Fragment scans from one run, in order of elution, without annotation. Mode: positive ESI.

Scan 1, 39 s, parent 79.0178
63.998 999
65.965 142
61.011 95
62.018 91
60.974 81
67.993 60
56.964 56
62.981 43
64.996 43
72.937 42
66.018 41
76.928 40
65.994 39
60.985 36

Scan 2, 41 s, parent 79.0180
63.998 999
79.021 436
61.010 185
65.964 178
56.966 135
60.974 107
62.991 103
70.013 59
69.985 55
62.018 51
62.972 46
70.944 39
60.987 38
65.993 32

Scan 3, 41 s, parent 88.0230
70.065 999
84.959 88
60.986 69
72.936 63
56.965 53
68.049 43
58.063 39
86.061 37
72.044 36
82.980 35
70.942 32
71.014 31
71.074 30
70.999 28
71.940 27
55.935 25
78.997 22

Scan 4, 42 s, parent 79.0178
63.997 999
79.021 503
61.011 251
70.013 154
62.989 119
62.017 54
56.900 43
66.206 37

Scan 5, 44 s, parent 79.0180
79.021 999
63.997 809
61.010 412
60.974 161
65.994 80
71.029 64
64.986 62
76.928 56
60.986 54
62.019 48
62.982 48
66.136 45
74.143 45
65.965 42

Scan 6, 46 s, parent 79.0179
63.998 999
79.021 165
65.993 157
65.965 122
56.964 81
61.008 62
60.971 60
62.018 59
58.960 49
66.001 46
62.990 40

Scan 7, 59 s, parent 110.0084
68.982 999
86.993 799
99.948 402
96.988 390
90.948 372
72.938 321
81.937 282
105.005 207
67.934 152
97.992 152
65.039 149
77.998 126
97.932 119
75.994 113
87.991 113
70.981 106
93.058 103
68.935 101
95.953 101
71.940 99
98.986 99
104.951 99
94.955 90
105.046 90
100.956 87
68.953 85
100.025 85
80.943 83
62.983 78

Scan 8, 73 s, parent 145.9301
122.019 999
104.009 863
80.993 614
78.997 403
84.960 360
106.004 342
99.003 334
124.015 331
62.982 229
90.989 191
60.987 181
88.075 135
85.963 129
100.999 118
97.007 94
88.993 85
134.010 83
118.063 82
123.998 80
64.980 74
123.966 74
110.995 67
85.030 62
105.007 59
100.021 53
118.999 51
123.024 50
142.024 50
55.934 49
100.076 48
105.016 47
144.044 47
58.015 46
95.952 45
114.955 45
88.015 43

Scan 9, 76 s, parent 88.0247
70.066 999
72.936 390
56.965 189
86.059 140
55.933 131
81.937 107
72.066 91
84.959 89
60.044 78
69.034 76
85.012 76
83.975 73
60.957 71
73.052 69
82.980 69
80.941 56
60.986 54

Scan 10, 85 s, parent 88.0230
70.065 999
72.937 143
81.939 60
55.934 56
79.018 49
80.940 49
61.007 47
82.980 46
63.940 44
56.966 43
83.004 41
84.959 41
71.940 40
71.070 39
72.066 38
62.983 36
68.981 32
78.986 32
54.986 31
81.960 31

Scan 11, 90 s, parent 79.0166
63.998 999
60.986 197
56.965 135
65.965 110
72.938 109
61.008 96
63.005 74
60.973 54
65.000 50
69.988 43

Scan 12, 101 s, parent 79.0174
63.997 999
70.013 165
60.974 139
61.010 123
65.993 89
60.986 73
60.481 71
67.050 64
69.987 55
62.019 52

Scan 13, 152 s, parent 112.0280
82.981 999
56.965 672
84.015 201
93.020 163
86.975 162
75.010 141
82.053 106
83.061 94
66.005 83
98.976 64
56.999 57
100.991 51
83.983 43
72.937 38
97.969 36
104.986 36
74.975 27
94.040 23
95.024 23
68.965 22
110.061 22
94.989 21

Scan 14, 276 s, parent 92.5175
82.014 999
71.029 330
91.015 313
65.039 159
77.040 121
80.036 79
83.015 46
56.965 44
64.969 41
58.029 39
59.961 36
81.004 36
68.049 35
84.018 35
57.935 34
78.015 34
88.993 31
90.947 31

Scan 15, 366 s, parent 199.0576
181.077 999
114.972 220
182.080 118
106.992 109
135.946 74
176.980 74
124.967 71
117.934 58
158.961 52
128.952 38
110.009 38
116.976 34
181.986 27
84.960 26
131.002 25
125.004 25
153.956 23
184.096 20

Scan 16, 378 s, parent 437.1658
211.119 999
281.162 248
299.172 215
212.122 114
128.083 82
417.179 74
198.124 73
437.169 61
95.061 59
300.175 52
209.045 50
153.019 39
216.134 30
310.094 29
298.159 23

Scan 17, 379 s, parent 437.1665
211.120 999
281.162 234
299.173 211
212.122 118
95.061 75
417.177 62
282.165 52
128.082 50
198.125 44
300.172 44
437.167 40
209.044 40
216.134 36
435.187 32
220.061 28
227.054 22
418.179 22
183.111 22
310.093 22
180.115 20

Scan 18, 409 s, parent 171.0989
169.077 999
88.014 970
122.020 633
104.009 479
84.960 369
132.003 362
150.015 310
108.988 200
99.003 173
80.992 170
118.984 158
78.996 148
144.080 134
130.066 119
126.997 94
88.982 78
56.964 75
130.007 68
128.049 62
100.024 61
106.992 56
115.055 55
71.930 52
88.952 49
97.969 47
132.045 45
156.067 44
96.993 43
129.063 42
86.966 40
102.970 40
97.009 39
146.060 39
156.044 37
114.973 36
123.024 36

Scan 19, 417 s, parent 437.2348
437.236 999
281.161 384
299.172 282
417.178 131
216.135 85
282.165 82
198.124 70
300.176 56
418.181 44
220.061 42
211.121 36
263.150 35
183.113 28
182.128 24
313.045 22
406.167 20
435.187 19
419.183 17
137.024 17
212.122 14
110.071 12
314.049 10
344.143 10
221.064 10
208.108 10
290.062 9
147.091 9
199.127 9
284.169 9
89.060 9
95.060 9
148.095 8
184.107 8
192.114 8

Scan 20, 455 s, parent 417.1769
281.161 999
198.125 213
282.165 138
283.102 122
417.177 101
220.061 66
208.108 55
283.141 54
165.103 53
182.129 47
237.134 36
180.114 27
192.113 25
211.120 25
270.077 25
283.169 24
265.094 22
289.008 21

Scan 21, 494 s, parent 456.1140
323.172 999
329.041 339
456.116 335
301.046 234
240.136 166
324.176 148
207.113 142
95.061 89
250.118 70
220.061 67
330.044 66
346.044 61
195.101 45
224.140 40
211.119 37
263.030 34
302.049 28
137.024 24
82.053 24
180.077 23
194.106 23
258.040 22
222.124 21
279.146 21
241.139 21

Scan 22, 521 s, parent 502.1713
375.097 999
211.120 812
347.103 450
376.103 177
128.081 150
347.135 125
389.147 111
293.071 106
345.118 85
346.126 81
348.107 76
220.060 75
348.137 74
407.095 72
502.171 72
401.077 66
353.126 66
95.061 65
313.207 64
393.108 60
269.110 55
129.086 55
212.123 53
367.202 51
89.059 48
112.087 48
291.029 46
345.087 45
391.094 45
309.045 44
392.105 43
333.087 42
253.078 42
329.110 41
292.060 41
296.093 40

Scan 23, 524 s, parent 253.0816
239.081 999
137.024 697
234.951 169
192.981 165
174.970 164
210.995 149
214.996 136
120.046 130
208.089 113
146.062 104
84.960 96
237.103 96
213.925 95
131.001 85
81.033 84
82.053 84
248.024 84
193.974 83
115.960 80
98.060 77
111.054 76
226.953 75
238.107 75
220.043 74
117.997 73
95.059 72
200.970 70
229.988 70
139.029 68
118.998 67
191.034 66
250.049 64
168.936 63
175.972 62
193.086 60
199.931 58

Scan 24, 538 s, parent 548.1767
399.094 999
431.120 272
211.120 219
400.098 216
95.061 141
359.103 130
371.100 96
311.078 92
261.051 63
432.124 59
548.179 47
353.088 42
360.106 39
355.069 37
312.085 36
401.100 36
128.082 34
138.067 32
355.104 28
234.039 27
122.072 26
283.084 25
347.135 24
357.084 24
331.109 23
329.087 23
488.158 23
233.055 23
212.122 22
356.074 22
328.080 22
361.082 21
154.062 21

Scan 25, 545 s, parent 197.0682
130.065 999
114.972 954
106.992 753
176.981 422
174.970 359
110.009 340
124.967 281
128.019 277
135.946 255
140.961 253
125.002 212
68.982 208
131.070 208
128.950 203
156.962 180
158.969 177
120.044 175
55.934 162
182.085 153
70.064 151
145.940 141
117.935 135
90.947 128
118.062 127
133.952 124
83.085 122
83.977 122
84.962 122
116.976 117
138.964 115
117.057 113
86.994 104
83.014 103
136.049 100
82.014 96
96.986 93

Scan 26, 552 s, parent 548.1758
359.103 999
360.107 254
331.108 219
211.120 216
486.178 128
377.114 72
376.106 65
332.112 56
95.060 42
487.181 42
399.095 40
277.074 40
128.082 39
361.110 37
347.136 27
431.157 21
375.098 21

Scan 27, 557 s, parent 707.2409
571.227 999
707.243 546
572.230 306
347.136 226
435.211 196
488.190 189
352.174 80
211.119 68
573.232 55
489.194 45
348.138 42
436.214 34
220.061 25

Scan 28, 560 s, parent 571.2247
211.120 999
435.211 306
347.136 283
212.123 140
571.226 121
144.044 115
210.076 115
436.219 104
137.024 94
233.102 91
89.059 83
345.117 74
220.062 63
130.067 60
352.172 58
309.042 56
327.047 53
133.087 52
436.157 52
347.108 51
190.052 50
296.998 48
336.177 47
348.138 40
353.187 39
95.061 38
237.100 38
373.098 37
404.135 37
128.081 36
174.056 35
365.091 34
138.068 32
260.090 32
287.145 31
313.119 31

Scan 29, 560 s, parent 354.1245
137.024 999
352.173 193
211.120 155
220.061 128
347.136 84
138.027 83
319.152 53
336.178 43

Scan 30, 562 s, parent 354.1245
137.024 999
352.173 224
211.120 161
220.061 125
138.027 81
347.135 79
319.152 52
336.178 46
128.082 23

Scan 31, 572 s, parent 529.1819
393.168 999
394.171 232
529.184 119
211.120 70
320.115 49
395.174 33
332.114 27

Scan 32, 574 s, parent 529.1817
393.168 999
394.171 251
529.183 145
320.115 44
211.119 32
395.173 28
332.114 23
169.076 20

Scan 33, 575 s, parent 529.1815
393.167 999
394.170 232
529.183 142
320.115 48
395.173 36
332.114 26
211.120 24
169.076 21

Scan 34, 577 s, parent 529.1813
393.167 999
394.170 239
529.184 131
320.115 47
211.120 33
395.173 31
169.076 24
332.114 23

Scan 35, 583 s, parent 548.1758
359.103 999
360.106 252
211.119 211
331.108 209
486.178 126
376.106 81
377.113 66
128.082 59
332.111 48
431.157 48
277.074 37
487.181 36
361.110 33
95.060 28
375.098 24
212.123 22
347.136 22

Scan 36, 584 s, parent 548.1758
359.103 999
360.106 256
331.108 211
211.119 140
486.178 129
376.106 88
377.113 73
128.082 49
332.111 48
487.181 42
277.073 41
361.110 39
431.156 30
375.098 21
95.061 20

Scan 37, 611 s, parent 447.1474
311.133 999
279.107 178
312.137 148
211.120 82
447.149 63
262.039 24
280.110 20

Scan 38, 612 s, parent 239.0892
137.024 999
192.066 686
146.061 109
138.027 97
239.090 88
193.069 80
74.060 74
216.034 53
164.071 51
120.044 45
194.045 44
130.064 41
102.055 27
95.061 26
198.022 24
56.050 23

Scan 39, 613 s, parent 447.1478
311.133 999
279.107 216
312.137 111
447.149 57
211.121 48
239.090 38
313.138 21

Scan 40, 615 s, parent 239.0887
137.024 999
192.066 545
239.088 139
138.028 76
193.069 57
74.061 48
164.071 43
95.060 40
102.055 38
174.970 34
194.046 33
146.061 33
120.045 29
130.065 23
84.959 21

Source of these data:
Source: Pseudomonas putida
MS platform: maXis
Preparation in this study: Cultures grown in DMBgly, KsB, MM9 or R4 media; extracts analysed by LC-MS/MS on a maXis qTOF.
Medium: DMBgly
Strain: BW11M1
Study: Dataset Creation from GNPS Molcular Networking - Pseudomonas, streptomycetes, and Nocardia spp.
